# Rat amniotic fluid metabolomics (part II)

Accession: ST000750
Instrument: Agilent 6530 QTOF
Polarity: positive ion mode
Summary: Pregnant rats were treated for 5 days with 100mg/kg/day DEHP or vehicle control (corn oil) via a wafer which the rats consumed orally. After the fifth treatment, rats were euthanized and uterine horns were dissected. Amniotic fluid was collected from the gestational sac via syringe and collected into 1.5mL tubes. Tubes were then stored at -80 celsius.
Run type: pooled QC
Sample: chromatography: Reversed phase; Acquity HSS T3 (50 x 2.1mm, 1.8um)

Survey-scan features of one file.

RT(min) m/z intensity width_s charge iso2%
1.34 213.122 4.9e3 17 - -
1.35 215.017 2.3e3 7 - -
1.36 206.102 4.7e3 5 - -
1.37 241.154 6.8e3 19 1 -
1.37 189.008 5.5e3 8 - -
1.37 247.050 4.0e3 4 - -
1.37 267.146 2.3e3 2 - -
1.37 200.004 2.0e3 4 - -
1.39 138.054 2.9e3 8 - -
1.40 344.133 2.3e3 7 - -
1.40 194.114 2.3e3 4 - -
1.41 142.999 2.2e3 3 - -
1.42 307.045 3.3e3 15 - -
1.42 274.096 2.7e3 12 - -
1.43 404.124 2.1e3 8 - -
1.44 203.053 5.0e3 18 - -
1.44 305.103 2.4e3 3 - -
1.44 169.058 2.2e3 5 - -
1.45 186.112 5.8e3 7 - -
1.45 147.075 4.2e3 13 - -
1.45 281.079 2.6e3 5 - -
1.46 454.220 5.5e3 10 1 -
1.46 470.191 2.3e3 10 - -
1.46 421.095 3.6e3 13 - -
1.46 385.129 2.6e3 5 - -
1.46 188.055 2.3e3 8 - -
1.46 440.234 2.0e3 7 - -
1.47 285.179 3.8e3 12 - -
1.47 142.942 3.6e3 11 - -
1.47 166.073 3.3e3 7 - -
1.47 329.145 2.7e3 4 - -
1.47 476.201 2.4e3 11 - -
1.47 469.182 2.1e3 7 - -
1.47 418.250 2.1e3 7 - -
1.48 231.084 5.3e3 10 1 -
1.48 448.210 3.7e3 10 - -
1.50 399.112 7.8e3 11 1 12
1.50 347.150 3.9e3 11 - -
1.51 258.108 4.4e3 8 - -
1.51 112.051 3.6e3 8 - -
1.51 280.093 4.8e3 8 - -
1.51 269.088 2.4e3 23 - -
1.53 301.144 7.6e3 11 - -
1.53 155.087 4.7e3 12 - -
1.53 447.204 3.6e3 11 - -
1.53 438.250 2.1e3 8 - -
1.53 156.079 2.0e3 14 - -
1.53 366.690 2.0e3 10 - -
1.54 469.187 2.0e3 5 - -
1.55 216.055 9.0e3 13 - -
1.55 88.103 4.1e3 12 - -
1.55 549.344 2.2e3 9 - -
1.56 228.084 5.1e3 5 - -
1.56 146.081 8.0e3 8 - -
1.56 431.211 3.4e3 6 - -
1.56 249.055 2.7e3 5 - -
1.57 176.066 7.3e3 15 - -
1.57 251.065 6.2e3 16 - -
1.57 147.107 5.6e3 4 - -
1.57 405.190 3.5e3 15 - -
1.58 291.070 1.1e4 18 1 -
1.59 276.145 2.4e3 7 - -
1.59 247.050 2.2e3 4 - -
1.60 184.031 2.3e3 5 - -
1.61 128.070 3.4e3 9 - -
1.61 183.148 2.3e3 5 - -
1.63 129.065 2.5e3 6 - -
1.64 211.057 2.1e3 4 - -
1.65 85.015 4.6e3 6 - -
1.65 231.003 2.0e3 4 - -
1.66 215.027 9.2e3 6 - -
1.66 150.052 8.6e3 4 - -
1.66 299.091 2.4e3 3 - -
1.66 80.948 2.0e3 4 - -
1.66 126.040 9.3e3 5 - -
1.66 176.051 7.6e3 12 - -
1.66 130.075 5.1e3 5 - -
1.66 140.069 2.8e3 12 - -
1.66 144.066 2.4e3 5 - -
1.67 145.046 2.2e3 11 - -
1.67 127.043 2.1e3 7 - -
1.71 72.081 6.4e3 46 - -
1.71 152.066 3.2e3 38 - -
1.71 194.117 5.5e3 47 - -
1.71 174.991 2.2e3 41 - -
1.72 177.949 2.3e3 32 - -
1.73 126.980 3.7e3 12 - -
1.73 145.042 2.3e3 2 - -
1.75 221.092 5.1e3 10 - -
1.75 203.077 3.1e3 6 - -
1.76 147.076 3.4e3 18 - -
1.76 223.087 2.7e3 9 - -
1.76 136.045 8.3e3 10 - -
1.76 115.039 7.2e3 9 - -
1.76 141.102 3.1e3 5 - -
1.76 100.040 2.1e3 10 - -
1.77 151.059 4.0e3 13 - -
1.78 173.042 6.2e3 12 - -
1.79 284.100 2.6e3 4 - -
1.80 86.060 2.7e3 4 - -
